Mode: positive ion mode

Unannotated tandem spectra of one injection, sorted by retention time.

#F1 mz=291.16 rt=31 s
MZ	norm. int. [%]
91.123	100
107.085	4
109.101	3
119.086	3
121.064	3
127.100	64
129.096	30
133.102	3
143.085	3
171.116	4
189.090	5
213.091	4
245.118	6
245.152	4
249.184	7
273.116	3
273.148	6
291.161	12

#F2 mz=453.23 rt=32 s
MZ	norm. int. [%]
91.123	100
127.099	65
129.096	19
131.826	3
134.067	3

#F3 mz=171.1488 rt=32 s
MZ	norm. int. [%]
83.086	4
84.011	9
88.952	5
88.990	7
89.071	17
102.022	21
107.001	7
112.006	20
120.032	12
128.019	2
129.020	3
130.016	100
138.043	3
148.027	26
153.033	3
166.037	2
171.149	24

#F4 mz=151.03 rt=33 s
MZ	norm. int. [%]
82.014	49
86.992	23
100.024	53
105.003	18
110.008	59
118.034	4
128.019	100

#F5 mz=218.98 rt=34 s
MZ	norm. int. [%]
84.960	1
98.977	1
116.988	1
134.999	3
144.983	1
153.009	1
154.967	1
162.993	3
172.978	5
182.961	1
190.988	18
200.973	22
218.983	100

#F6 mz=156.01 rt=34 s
MZ	norm. int. [%]
82.014	18
86.993	19
100.024	52
103.024	3
105.003	32
110.008	19
115.011	11
118.035	14
123.014	5
128.019	100
129.994	3
132.998	4
133.022	2
133.034	9
138.999	4
142.000	3
146.030	14
151.007	4
151.035	3

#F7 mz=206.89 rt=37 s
MZ	norm. int. [%]
80.948	100
90.977	4
94.065	2
145.049	2
161.105	3
163.086	6
179.117	3
189.066	2
189.101	18
189.138	15

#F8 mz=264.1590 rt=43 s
MZ	norm. int. [%]
80.948	1
164.920	15
178.086	1
190.122	1
196.097	1
200.107	1
202.122	1
204.102	1
204.139	1
218.117	2
220.132	2
222.879	1
232.097	1
232.133	1
241.032	1
246.075	1
246.110	4
246.151	2
247.109	1
264.159	100

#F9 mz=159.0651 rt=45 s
MZ	norm. int. [%]
76.928	3
84.960	4
99.044	4
99.980	20
113.059	2
114.055	2
117.054	4
117.990	100
136.001	69
141.006	5
159.065	27

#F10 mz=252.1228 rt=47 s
MZ	norm. int. [%]
80.948	1
83.049	2
84.960	1
104.107	1
108.080	1
111.044	7
124.075	15
136.062	1
136.076	1
152.070	1
162.078	1
178.086	1
180.102	1
188.107	1
192.101	3
192.138	2
206.081	1
206.117	2
208.096	1
208.168	1
214.903	1
216.101	1
220.097	1
228.924	2
234.076	3
234.112	16
234.147	2
252.123	100

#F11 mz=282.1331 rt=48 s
MZ	norm. int. [%]
80.049	2
94.065	2
105.070	3
107.085	2
131.085	2
132.081	2
149.096	8
151.075	8
154.050	1
160.075	3
161.096	1
164.920	1
176.107	2
178.086	13
190.123	2
191.106	5
194.117	9
218.117	2
222.111	3
224.092	12
236.128	23
237.123	2
240.123	5
246.131	2
264.087	2
264.120	4
264.159	3
282.133	100

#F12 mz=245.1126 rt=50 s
MZ	norm. int. [%]
79.054	1
80.948	3
81.070	1
84.959	1
85.028	1
95.049	1
100.039	1
110.060	1
137.070	1
151.086	1
153.055	1
153.091	1
157.100	1
161.059	1
161.097	1
167.085	1
181.098	1
185.095	1
185.131	1
186.100	20
199.109	4
203.104	1
209.092	5
226.891	5
227.105	3
227.142	1
230.089	13
245.113	100

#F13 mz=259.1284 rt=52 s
MZ	norm. int. [%]
84.081	1
98.060	2
100.076	2
110.060	1
116.070	1
124.075	1
126.055	1
128.070	1
138.091	1
149.059	1
151.086	1
163.086	1
170.081	2
183.076	1
184.084	11
185.092	2
199.107	2
208.083	1
211.107	1
212.079	3
213.087	7
215.081	1
223.108	4
227.052	1
241.118	4
244.105	21
259.128	100

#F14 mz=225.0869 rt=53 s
MZ	norm. int. [%]
85.029	5
93.070	5
99.044	5
105.070	6
107.085	6
109.065	7
110.060	5
119.085	9
123.080	7
133.064	5
133.101	7
137.060	6
137.096	6
147.080	8
151.075	6
161.060	5
163.086	7
165.091	11
166.086	5
179.081	16
179.107	8
181.097	6
189.066	10
207.077	28
207.113	7
207.138	5
208.060	6
225.088	100

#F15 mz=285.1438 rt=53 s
MZ	norm. int. [%]
97.028	2
110.060	1
114.055	1
138.055	1
138.091	1
177.102	1
178.086	1
185.092	1
193.098	1
195.112	2
197.092	13
207.112	1
211.107	1
221.092	1
224.115	5
225.123	7
226.130	4
239.102	9
239.138	6
241.082	1
249.124	1
252.110	10
253.117	2
267.101	1
267.132	2
270.120	15
285.144	100

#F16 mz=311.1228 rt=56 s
MZ	norm. int. [%]
110.060	2
121.065	2
123.079	2
124.076	3
136.076	3
161.096	2
162.091	2
204.102	2
209.117	5
221.128	2
231.113	4
237.111	3
247.110	5
248.092	3
249.086	2
249.123	3
251.102	3
265.080	2
265.117	8
267.134	3
275.066	3
275.101	12
275.131	2
293.077	4
293.112	33
293.150	5
294.099	6
311.124	100

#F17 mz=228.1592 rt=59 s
MZ	norm. int. [%]
84.081	1
96.081	2
100.075	1
108.081	1
110.060	1
124.075	1
136.076	1
140.070	1
150.055	1
150.090	1
154.086	1
154.123	1
164.069	1
164.107	2
168.065	1
168.101	3
168.138	2
182.080	2
182.116	2
192.065	1
192.138	2
210.040	1
210.075	2
210.113	3
210.148	22
228.159	100

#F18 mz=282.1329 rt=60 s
MZ	norm. int. [%]
94.065	2
105.070	2
107.085	2
131.085	2
136.061	3
149.096	6
151.075	6
160.076	2
164.071	2
176.107	2
178.086	9
190.123	1
191.106	3
194.117	7
206.081	1
218.082	2
218.116	4
220.097	2
222.112	3
224.092	8
236.091	2
236.128	19
240.123	4
246.112	2
264.087	4
264.123	5
264.162	2
282.133	100

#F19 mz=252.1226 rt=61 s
MZ	norm. int. [%]
83.049	2
111.044	6
124.076	12
136.062	2
150.091	1
152.071	1
162.091	2
176.107	1
177.115	1
178.085	2
180.102	3
188.106	2
190.085	1
192.066	1
192.100	2
192.139	1
193.097	1
206.081	1
206.117	4
208.097	1
208.170	1
216.102	2
220.098	2
234.076	3
234.112	15
234.150	1
235.108	1
252.123	100

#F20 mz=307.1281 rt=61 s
MZ	norm. int. [%]
83.049	1
85.028	1
99.044	1
109.065	1
122.071	1
145.101	1
152.070	1
162.091	1
164.082	1
173.096	1
176.107	2
243.111	2
245.128	4
247.108	1
261.086	1
261.122	3
263.103	1
263.139	3
263.175	2
271.107	2
275.138	2
278.149	2
289.081	3
289.117	14
289.152	3
289.181	1
290.102	2
307.129	100

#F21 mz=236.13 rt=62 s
MZ	norm. int. [%]
88.076	1
91.054	2
99.044	1
117.054	2
146.096	1
159.065	49
162.091	1
176.106	4
190.085	2
190.121	2
192.101	2
208.024	1
218.080	3
218.117	6
218.153	1
236.127	100

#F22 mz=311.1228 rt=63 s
MZ	norm. int. [%]
86.096	2
124.076	3
159.081	2
161.096	2
173.096	2
203.119	5
204.101	3
209.117	2
219.115	2
221.128	2
229.098	4
231.113	9
232.097	2
233.091	3
237.112	3
247.108	9
248.092	3
249.123	5
251.104	3
257.092	2
265.118	8
275.102	18
276.086	2
293.077	3
293.113	51
293.150	5
294.095	6
311.123	100

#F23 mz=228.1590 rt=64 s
MZ	norm. int. [%]
84.080	1
96.080	2
98.060	1
98.096	1
100.075	2
108.080	2
124.075	2
136.075	1
136.112	1
140.070	1
150.091	3
154.086	1
164.070	2
164.107	3
165.091	1
168.065	2
168.101	4
168.138	2
182.080	4
182.117	4
192.138	2
196.096	1
210.038	2
210.075	5
210.111	4
210.148	21
211.107	1
228.159	100

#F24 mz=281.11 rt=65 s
MZ	norm. int. [%]
83.049	1
91.054	1
93.070	1
119.086	1
122.072	2
123.080	1
147.080	3
149.096	1
174.091	1
190.086	3
191.118	1
217.101	4
218.082	3
219.112	6
221.093	3
235.110	5
235.144	1
236.091	1
237.122	5
245.093	8
245.129	11
263.014	1
263.066	3
263.102	33
263.138	21
264.087	4
264.123	2
281.114	100

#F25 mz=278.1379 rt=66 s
MZ	norm. int. [%]
83.049	1
98.060	1
99.044	1
100.075	1
109.065	1
111.044	1
112.076	1
124.076	1
144.066	2
158.081	3
178.087	1
214.123	1
216.138	1
218.118	1
232.097	1
232.133	2
234.112	1
234.147	1
242.117	1
243.086	2
246.112	1
250.107	1
260.093	2
260.127	3
260.166	1
261.089	1
261.125	2
278.139	100

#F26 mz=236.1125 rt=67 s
MZ	norm. int. [%]
91.053	3
117.054	4
146.081	2
152.070	2
159.065	100
162.091	2
176.106	10
190.085	5
190.122	5
192.100	4
200.107	2
208.024	8
218.080	8
218.117	14
218.155	2

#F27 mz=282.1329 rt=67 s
MZ	norm. int. [%]
94.065	2
105.070	2
107.085	2
132.081	2
134.096	2
136.061	3
149.096	7
151.075	7
154.050	2
160.075	3
176.106	3
178.086	12
191.106	5
194.117	8
206.082	2
218.082	2
218.118	3
222.111	3
224.092	10
236.092	2
236.128	22
240.122	5
246.113	2
264.086	5
264.122	5
264.160	2
265.118	2
282.133	100

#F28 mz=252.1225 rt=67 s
MZ	norm. int. [%]
83.049	2
108.080	1
111.044	8
124.076	18
136.062	1
136.075	1
151.039	1
162.091	1
164.071	1
166.086	1
178.086	1
180.102	1
188.071	1
188.106	1
190.086	1
192.101	2
192.138	1
206.081	1
206.117	2
208.170	1
216.101	1
220.061	1
220.096	1
234.076	3
234.112	13
234.145	1
235.107	1
252.123	100

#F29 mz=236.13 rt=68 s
MZ	norm. int. [%]
91.054	1
99.044	1
117.055	2
146.081	1
152.071	1
159.065	46
162.090	2
172.112	1
176.070	1
176.106	4
178.086	1
190.085	2
190.122	2
192.101	2
200.107	1
208.024	4
218.080	3
218.117	7
218.151	1
236.128	100

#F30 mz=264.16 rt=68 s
MZ	norm. int. [%]
98.060	1
111.044	1
128.070	1
134.081	1
144.065	40
190.071	4
190.086	1
196.097	1
200.107	1
202.123	1
204.102	2
218.082	1
218.117	3
220.097	1
220.131	2
232.117	1
236.091	1
246.076	1
246.111	8
246.150	2
247.109	1
264.159	100

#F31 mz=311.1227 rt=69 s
MZ	norm. int. [%]
86.096	3
110.060	3
122.071	3
124.075	2
126.055	3
147.080	2
161.096	2
203.118	3
204.102	3
209.116	5
220.098	3
221.129	3
231.115	6
232.097	4
237.112	3
247.107	8
248.091	5
249.123	4
251.104	5
265.118	9
266.103	4
275.102	15
276.086	4
293.076	4
293.112	47
293.150	5
294.098	6
311.123	100

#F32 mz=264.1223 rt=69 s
MZ	norm. int. [%]
95.049	1
98.060	1
103.039	1
111.044	1
134.081	2
144.065	49
190.071	6
190.086	1
200.107	1
202.122	2
204.101	2
218.081	2
218.117	3
220.131	2
236.091	1
246.076	1
246.112	8
246.148	2
247.109	2
264.123	100

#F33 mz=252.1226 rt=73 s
MZ	norm. int. [%]
83.049	2
106.065	1
108.080	1
111.044	9
124.076	20
136.062	1
136.075	1
148.076	1
151.039	1
152.071	1
188.070	1
188.106	1
190.086	1
192.101	2
192.138	1
202.049	1
206.080	1
206.117	1
216.100	1
220.096	1
234.076	2
234.112	11
234.150	1
252.123	100

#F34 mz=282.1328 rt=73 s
MZ	norm. int. [%]
80.049	2
94.065	2
105.070	2
107.085	2
132.081	2
136.062	3
149.096	8
151.075	8
154.050	3
160.075	3
164.071	2
176.107	2
178.086	11
191.106	5
194.117	9
206.081	2
218.082	2
218.117	2
222.112	4
224.091	11
236.091	2
236.128	24
240.121	5
264.086	4
264.121	5
264.163	2
265.118	2
282.133	100

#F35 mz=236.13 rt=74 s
MZ	norm. int. [%]
117.055	2
146.081	1
159.065	54
162.091	1
176.070	2
176.107	3
190.084	2
190.121	2
192.100	2
208.024	3
218.080	4
218.117	6
218.152	2
236.127	100

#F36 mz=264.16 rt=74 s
MZ	norm. int. [%]
98.060	1
134.081	1
144.065	51
190.071	7
200.107	1
204.102	2
218.081	1
218.117	2
220.133	1
236.092	1
246.072	2
246.112	6
246.148	1
264.159	100

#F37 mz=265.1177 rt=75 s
MZ	norm. int. [%]
93.069	1
133.102	1
135.080	1
144.065	3
145.069	5
145.101	1
159.080	1
159.116	1
176.106	1
188.092	1
191.072	1
202.086	1
203.118	2
204.102	1
205.097	1
205.122	1
206.081	1
219.115	4
220.097	1
221.128	2
229.097	2
230.081	1
237.088	1
247.070	2
247.108	25
247.145	4
248.091	3
265.119	100

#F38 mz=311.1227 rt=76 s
MZ	norm. int. [%]
86.096	6
107.085	3
110.060	2
122.071	5
124.075	3
136.075	2
138.054	3
147.080	2
152.070	2
159.080	3
204.103	4
206.081	2
209.116	3
231.114	3
232.097	3
237.112	5
247.111	6
248.091	4
249.123	4
251.101	4
265.117	9
275.102	15
276.085	2
293.076	4
293.112	44
293.149	8
294.095	7
311.123	100

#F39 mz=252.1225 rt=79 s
MZ	norm. int. [%]
83.049	3
108.080	1
111.044	10
124.076	20
136.062	1
136.075	1
150.091	1
151.039	1
162.091	1
178.086	1
188.107	1
190.086	1
190.122	1
192.101	1
192.138	1
206.081	1
206.117	1
208.096	1
216.102	1
220.096	1
234.077	1
234.112	13
234.150	1
252.123	100

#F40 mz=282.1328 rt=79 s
MZ	norm. int. [%]
80.049	2
105.070	2
107.086	2
111.080	2
131.085	2
132.081	2
133.065	2
149.096	7
151.075	8
160.075	4
176.106	2
178.086	12
191.106	4
194.117	10
206.081	1
218.081	2
218.116	2
222.111	3
224.091	10
236.128	27
237.123	1
240.123	5
246.076	2
264.082	4
264.123	6
264.159	2
265.117	2
282.133	100

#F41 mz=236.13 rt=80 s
MZ	norm. int. [%]
88.076	2
91.054	2
117.054	3
146.081	2
159.065	68
162.091	2
176.106	2
190.085	2
190.122	2
192.101	2
208.024	2
218.080	4
218.117	7
236.128	100

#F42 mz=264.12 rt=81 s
MZ	norm. int. [%]
144.065	29
190.071	4
190.087	1
196.097	1
200.107	2
202.122	2
204.102	2
218.083	1
218.117	4
220.133	3
229.070	1
246.076	1
246.111	11
246.149	2
264.123	100

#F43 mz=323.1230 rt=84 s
MZ	norm. int. [%]
93.070	2
124.075	2
145.101	5
147.080	2
157.101	2
158.081	2
161.096	4
163.075	2
168.065	2
180.102	2
189.090	4
233.093	2
244.096	2
259.105	5
260.092	5
261.123	6
261.149	4
277.117	9
279.134	5
287.101	9
287.133	2
288.087	2
291.097	5
305.076	2
305.112	31
305.148	9
306.099	5
323.124	100

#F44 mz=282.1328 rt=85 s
MZ	norm. int. [%]
94.065	2
105.070	3
107.085	2
111.080	2
131.085	2
132.080	2
149.096	8
151.075	7
152.070	2
160.076	3
176.106	2
178.086	13
180.138	2
190.122	2
191.106	5
194.117	9
206.081	2
218.117	3
222.111	3
224.091	9
236.128	24
240.122	5
246.112	1
264.087	4
264.121	5
264.160	2
265.118	2
282.133	100

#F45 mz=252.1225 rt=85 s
MZ	norm. int. [%]
83.049	2
110.060	1
111.044	8
124.076	15
136.061	2
136.076	1
136.112	2
151.039	7
152.070	2
162.091	2
178.086	2
188.107	2
190.086	6
190.122	2
192.101	3
206.080	3
206.116	3
207.113	1
208.097	3
208.133	1
216.065	1
216.102	3
220.097	3
234.075	7
234.112	36
234.150	3
235.107	3
252.123	100

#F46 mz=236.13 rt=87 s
MZ	norm. int. [%]
88.076	3
99.044	2
117.055	3
124.075	2
132.102	2
146.081	3
159.065	73
176.105	3
190.084	2
190.122	2
218.081	5
218.118	8
236.128	100

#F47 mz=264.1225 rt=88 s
MZ	norm. int. [%]
112.076	1
124.076	1
126.055	1
137.059	1
138.055	1
144.065	2
146.096	1
162.091	1
174.128	1
176.106	1
178.086	1
190.087	1
196.096	2
200.107	1
202.122	2
204.101	3
218.082	1
218.117	4
219.113	1
220.133	3
228.102	1
229.072	1
232.097	1
236.127	1
246.075	1
246.112	12
246.150	2
264.123	100

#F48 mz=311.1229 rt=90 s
MZ	norm. int. [%]
86.096	12
110.060	6
119.085	4
123.080	5
124.076	8
126.055	8
136.075	7
145.101	4
159.080	5
162.091	5
204.102	6
209.116	5
232.097	7
237.113	5
247.111	9
248.091	10
249.124	9
251.102	7
265.118	16
266.103	6
267.135	9
275.101	17
275.134	5
276.085	7
293.112	49
293.153	11
294.097	12
311.123	100

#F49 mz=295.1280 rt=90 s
MZ	norm. int. [%]
91.054	2
93.070	2
109.065	1
123.079	3
147.080	2
161.096	3
163.075	2
189.091	3
204.102	1
205.098	1
231.116	5
232.096	3
233.092	2
233.128	5
235.109	2
249.085	3
249.124	7
250.106	2
250.144	1
251.138	3
259.070	2
259.107	7
260.091	2
277.081	7
277.118	29
277.153	5
278.102	5
295.129	100

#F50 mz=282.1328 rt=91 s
MZ	norm. int. [%]
80.049	2
94.065	2
105.070	2
107.085	2
131.085	2
132.080	2
149.096	8
151.075	8
160.076	3
164.070	2
176.106	2
178.086	14
180.138	2
191.106	6
194.117	10
206.081	2
214.107	2
218.117	3
222.112	3
224.092	12
236.091	1
236.128	26
240.122	6
264.083	3
264.122	5
264.162	2
265.117	1
282.133	100

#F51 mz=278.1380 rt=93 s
MZ	norm. int. [%]
95.049	1
99.044	1
124.075	1
125.060	1
126.054	1
138.055	1
151.075	1
158.081	4
174.091	1
188.107	1
197.081	1
216.102	1
216.138	1
218.118	2
225.076	1
228.066	1
232.097	2
232.134	2
234.148	1
242.117	2
243.085	2
246.112	4
250.108	1
260.088	3
260.127	4
260.165	1
261.123	2
278.139	100
